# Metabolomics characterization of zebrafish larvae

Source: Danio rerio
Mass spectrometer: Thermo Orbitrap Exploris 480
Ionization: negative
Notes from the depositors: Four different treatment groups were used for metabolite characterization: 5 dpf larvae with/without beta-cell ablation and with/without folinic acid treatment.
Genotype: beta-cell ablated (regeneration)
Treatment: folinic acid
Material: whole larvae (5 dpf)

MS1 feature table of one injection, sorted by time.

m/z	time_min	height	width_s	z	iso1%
239.108	2.15	1.7e5	5	-	-
420.242	2.15	1.5e5	7	-	-
315.233	2.15	1.5e5	7	-	-
263.165	2.15	1.0e5	8	-	-
247.170	2.15	9.0e4	14	-	-
473.312	2.15	8.9e4	6	-	-
275.202	2.15	8.9e4	5	-	-
244.969	2.15	8.7e4	4	-	-
201.113	2.15	7.8e4	4	-	-
603.390	2.15	6.3e4	5	-	-
275.165	2.16	6.3e5	4	1	14
591.390	2.16	5.0e5	7	1	39
308.154	2.16	2.8e5	7	-	-
311.259	2.16	2.8e5	5	-	-
525.253	2.16	2.4e5	4	1	36
459.296	2.16	2.3e5	8	-	-
357.149	2.16	2.3e5	6	-	-
223.570	2.16	2.2e5	6	-	-
368.130	2.16	2.2e5	6	-	-
293.212	2.16	2.1e5	7	-	-
348.149	2.16	1.8e5	8	-	-
269.140	2.16	1.7e5	8	-	-
271.155	2.16	1.6e5	7	-	-
295.134	2.16	1.5e5	5	-	-
228.993	2.16	1.5e5	4	-	-
117.929	2.16	1.2e5	21	-	-
337.188	2.16	1.2e5	19	-	-
778.420	2.16	1.1e5	5	-	-
79.956	2.16	1.1e5	17	-	-
339.291	2.16	1.0e5	8	-	-
325.238	2.16	9.9e4	5	-	-
248.060	2.16	9.2e4	18	-	-
349.109	2.16	7.7e4	4	-	-
422.258	2.16	7.0e4	6	-	-
295.228	2.18	6.7e5	7	1	17
253.217	2.18	6.7e5	9	-	-
207.103	2.18	2.6e5	6	-	-
265.181	2.18	2.4e5	9	-	-
294.081	2.18	2.4e5	6	1	32
345.022	2.18	2.0e5	3	-	-
